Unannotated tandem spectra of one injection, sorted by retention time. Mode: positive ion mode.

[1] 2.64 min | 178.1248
Main peaks (>25%): m/z 84.9595; 102.0454; 128.0489; 129.0555; 132.0438; 133.0512; 144.0454; 161.0478
Other peaks (<25%): m/z 56.9642; 60.9861; 65.0418; 75.0213; 77.0380; 78.0459; 78.9966; 80.9641; 87.9284; 89.0370; 91.0529; 98.9763; 101.0382; 103.0447; 103.9961; 104.0473; 105.0530; 116.9297; 117.0577; 118.0634; 122.9479; 130.0629; 133.0177; 133.9833; 140.9594; 146.0583

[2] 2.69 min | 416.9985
Main peaks (>25%): m/z 221.0175; 238.9837; 240.9850; 290.9939
Other peaks (<25%): m/z 85.0302; 163.0120; 189.0086; 203.0061; 218.9804; 226.0833; 236.9753; 238.1017; 255.0134; 258.9883; 292.9879; 300.0713; 381.1969; 399.1561; 415.2191

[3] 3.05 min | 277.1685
Main peaks (>25%): m/z 107.0487; 114.1024; 131.1292; 187.0385
Other peaks (<25%): m/z 72.0798; 84.9602; 97.0749; 108.0513; 120.0818; 131.0481; 132.1290; 137.0888; 151.0858; 156.0782; 157.1065; 159.0435; 171.0459; 186.0304; 186.0529; 188.0449; 199.0391; 219.0786; 237.0885; 240.1029; 247.0742; 250.0581; 258.1093; 265.0860; 266.0871

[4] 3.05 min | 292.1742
Main peaks (>25%): m/z 72.0800; 107.0492; 114.1023; 131.1282; 213.1110; 217.0491; 277.0865
Other peaks (<25%): m/z 108.0499; 110.0708; 132.1291; 137.0636; 157.1069; 166.0909; 179.0795; 189.0538; 197.1001; 207.0733; 216.0403; 216.0655; 218.0473; 233.1311; 235.0777; 251.0320; 263.0717; 265.1749; 267.1005; 268.1073; 278.0891; 285.1195; 288.1183; 290.0604

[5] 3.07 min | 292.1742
Main peaks (>25%): m/z 107.0488; 114.1020; 131.1285; 217.0495
Other peaks (<25%): m/z 72.0808; 73.0848; 97.0762; 108.0511; 115.1031; 119.0490; 132.1322; 133.0627; 141.1136; 143.0487; 157.1098; 160.0498; 160.0925; 166.0907; 175.0724; 186.0310; 189.0539; 201.0538; 207.0763; 213.1133; 216.0621; 218.0514; 233.1269; 234.0740; 235.0744; 250.0942; 253.0884; 263.0675; 267.1004; 277.0858; 287.1204; 288.1212

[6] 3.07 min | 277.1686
Main peaks (>25%): m/z 72.0803; 107.0483; 114.1015; 131.1287; 187.0383; 265.0864
Other peaks (<25%): m/z 70.0658; 97.0751; 98.0584; 108.0499; 115.1024; 123.0433; 130.9970; 132.0446; 151.0870; 153.0641; 156.0766; 157.1066; 159.0443; 171.0408; 188.0406; 194.9376; 198.1080; 210.9488; 219.0823; 229.0813; 230.1124; 230.9554; 231.0932; 240.1007; 247.0745; 248.9691; 256.1208; 257.1021; 258.1257; 266.0859

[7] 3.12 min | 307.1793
Main peaks (>25%): m/z 131.1283; 137.0590
Other peaks (<25%): m/z 72.0806; 114.1037; 115.1091; 138.0626; 140.0147; 157.1111; 178.0566; 190.0570; 191.0788; 212.0618; 212.1036; 216.0605; 217.0481; 228.1184; 234.1720; 247.0701; 271.1350; 287.1478; 288.1263; 293.0834; 303.1843; 305.1546

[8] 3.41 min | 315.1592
Main peaks (>25%): m/z 293.1451; 315.1564
Other peaks (<25%): m/z 100.9915; 161.0656; 189.0442; 203.0794; 207.0535; 208.0562; 211.0769; 226.0199; 233.0750; 251.0813; 267.1283; 271.1273; 277.1007; 304.1152

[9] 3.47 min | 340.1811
Main peaks (>25%): m/z 340.1772
Other peaks (<25%): m/z 89.0602; 219.0938; 224.9118; 237.0619; 254.9364; 315.6579; 325.0519; 331.1481; 337.6696; 338.1721

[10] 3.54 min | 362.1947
Main peaks (>25%): m/z 362.1909
Other peaks (<25%): m/z 120.0834; 161.0631; 180.1026; 238.1413; 255.0549; 319.7553; 337.1762; 337.6698; 338.9075; 359.1853; 359.6848; 360.1843

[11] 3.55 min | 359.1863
Main peaks (>25%): m/z 359.1814
Other peaks (<25%): m/z 89.0577; 124.0746; 133.0860; 188.9207; 189.0450; 196.0835; 206.1188; 207.0573; 218.0977; 224.0395; 227.1023; 233.0665; 240.1091; 251.0806; 262.1247; 266.0318; 277.0980; 279.0064; 315.6782; 316.9610; 321.1234; 337.1691; 337.6645

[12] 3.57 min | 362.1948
Main peaks (>25%): m/z 362.1906
Other peaks (<25%): m/z 133.0870; 207.1205; 224.9392; 359.6874; 360.1919

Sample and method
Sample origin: Homo sapiens
Acquired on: maXis
Preparation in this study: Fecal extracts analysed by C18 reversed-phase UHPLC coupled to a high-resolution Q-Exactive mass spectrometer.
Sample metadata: clinical group: Crohn's disease; material: feces
Data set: IBD Severity Part 2 Human Samples
Accession: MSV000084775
